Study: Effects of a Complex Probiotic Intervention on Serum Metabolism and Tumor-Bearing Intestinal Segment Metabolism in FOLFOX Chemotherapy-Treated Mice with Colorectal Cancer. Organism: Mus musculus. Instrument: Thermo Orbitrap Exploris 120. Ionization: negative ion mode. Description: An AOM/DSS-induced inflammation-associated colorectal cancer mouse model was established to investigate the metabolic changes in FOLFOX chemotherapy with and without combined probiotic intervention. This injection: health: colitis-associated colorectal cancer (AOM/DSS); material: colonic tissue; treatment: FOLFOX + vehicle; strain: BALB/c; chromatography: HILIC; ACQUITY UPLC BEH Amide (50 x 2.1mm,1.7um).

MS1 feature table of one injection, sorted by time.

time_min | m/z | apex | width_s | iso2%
1.47 | 216.992 | 1.6e5 | 5 | -
1.47 | 400.989 | 1.4e5 | 3 | -
1.47 | 283.060 | 1.4e5 | 4 | -
1.47 | 95.976 | 1.4e5 | 17 | -
1.47 | 359.993 | 1.4e5 | 3 | -
1.47 | 288.928 | 1.3e5 | 3 | -
1.47 | 405.263 | 1.3e5 | 7 | -
1.47 | 297.152 | 1.2e5 | 5 | -
1.48 | 237.054 | 9.2e5 | 4 | -
1.48 | 137.917 | 2.5e5 | 13 | -
1.48 | 230.968 | 1.9e5 | 7 | -
1.48 | 234.062 | 1.7e5 | 10 | -
1.48 | 173.885 | 1.4e5 | 7 | -
1.49 | 209.948 | 1.1e6 | 12 | -
1.49 | 98.027 | 8.6e5 | 11 | -
1.49 | 121.943 | 5.4e5 | 21 | -
1.49 | 98.029 | 5.1e5 | 9 | -
1.49 | 192.066 | 3.1e5 | 3 | -
1.49 | 174.022 | 2.9e5 | 7 | -
1.49 | 163.039 | 2.3e5 | 11 | -
1.49 | 237.007 | 2.2e5 | 22 | -
1.49 | 239.039 | 2.1e5 | 7 | -
1.49 | 268.030 | 2.0e5 | 35 | -
1.49 | 98.031 | 2.0e5 | 9 | -
1.49 | 256.067 | 1.8e5 | 5 | -
1.49 | 198.907 | 1.5e5 | 15 | -
1.49 | 841.585 | 1.2e5 | 5 | -
1.50 | 160.993 | 2.0e5 | 15 | -
1.50 | 278.050 | 1.8e5 | 5 | -
1.50 | 572.321 | 1.4e5 | 6 | -
1.51 | 102.019 | 5.5e5 | 32 | -
1.51 | 164.057 | 2.6e5 | 7 | -
1.51 | 162.041 | 2.3e5 | 7 | -
1.51 | 158.082 | 1.4e5 | 13 | -
1.51 | 206.020 | 1.2e5 | 26 | -
1.51 | 118.014 | 1.2e5 | 25 | -
1.52 | 94.980 | 5.2e5 | 33 | -
1.52 | 305.053 | 4.9e5 | 5 | -
1.52 | 155.983 | 3.4e5 | 17 | -
1.52 | 242.996 | 3.0e5 | 5 | -
1.52 | 144.030 | 3.0e5 | 37 | -
1.52 | 672.328 | 2.9e5 | 8 | -
1.52 | 673.192 | 2.3e5 | 5 | -
1.52 | 311.167 | 2.2e5 | 35 | -
1.52 | 256.012 | 2.0e5 | 21 | -
1.52 | 630.200 | 1.8e5 | 3 | -
1.52 | 192.958 | 1.8e5 | 25 | -
1.52 | 565.322 | 1.8e5 | 3 | -
1.52 | 257.042 | 1.5e5 | 13 | -
1.52 | 307.050 | 1.4e5 | 3 | -
1.52 | 167.034 | 1.2e5 | 4 | -
1.54 | 588.215 | 1.6e6 | 6 | 48
1.54 | 517.281 | 9.2e5 | 5 | -
1.54 | 243.170 | 3.8e5 | 8 | -
1.54 | 332.072 | 2.9e5 | 5 | -
1.54 | 101.034 | 2.6e5 | 18 | -
1.54 | 543.317 | 2.5e5 | 7 | -
1.54 | 646.174 | 2.0e5 | 4 | -
1.54 | 868.610 | 1.9e5 | 17 | -
1.54 | 465.236 | 1.7e5 | 7 | -
1.54 | 657.219 | 1.4e5 | 4 | -
1.54 | 704.294 | 1.3e5 | 3 | -
1.54 | 118.992 | 1.2e5 | 15 | -
1.55 | 443.255 | 1.5e6 | 7 | 33
1.55 | 102.031 | 1.5e6 | 28 | -
1.55 | 615.233 | 1.2e6 | 5 | 17
1.55 | 410.150 | 8.8e5 | 5 | 38
1.55 | 374.174 | 7.6e5 | 5 | -
1.55 | 437.169 | 7.1e5 | 5 | -
1.55 | 392.209 | 6.7e5 | 7 | -
1.55 | 1029.573 | 6.3e5 | 4 | 26
1.55 | 515.266 | 3.7e5 | 5 | -
1.55 | 1051.554 | 2.8e5 | 3 | -
1.55 | 511.322 | 2.1e5 | 7 | -
1.55 | 412.177 | 1.7e5 | 8 | -
1.55 | 1067.528 | 1.7e5 | 3 | -
1.55 | 700.211 | 1.7e5 | 4 | -
1.55 | 248.079 | 1.2e5 | 5 | -
1.56 | 655.273 | 1.2e6 | 4 | -
1.56 | 596.285 | 7.3e5 | 5 | -
1.56 | 141.980 | 6.4e5 | 5 | -
1.56 | 180.027 | 6.2e5 | 20 | -
1.56 | 224.961 | 6.2e5 | 5 | -
1.56 | 99.021 | 5.3e5 | 24 | -
1.56 | 677.255 | 4.9e5 | 4 | -
1.56 | 693.229 | 3.7e5 | 4 | -
1.56 | 612.259 | 3.1e5 | 5 | -
1.56 | 240.935 | 2.9e5 | 4 | -
1.56 | 112.040 | 2.8e5 | 25 | -
1.56 | 197.942 | 2.7e5 | 5 | -
1.56 | 261.043 | 2.6e5 | 5 | -
1.56 | 277.050 | 2.5e5 | 24 | -
1.56 | 159.029 | 2.4e5 | 30 | -
1.56 | 635.296 | 1.9e5 | 5 | -
1.56 | 342.093 | 1.5e5 | 11 | -
1.56 | 157.980 | 1.4e5 | 13 | -
1.56 | 213.916 | 1.2e5 | 3 | -
1.56 | 489.282 | 1.2e5 | 6 | -
1.56 | 614.207 | 1.2e5 | 3 | -
1.57 | 290.051 | 6.6e5 | 26 | -
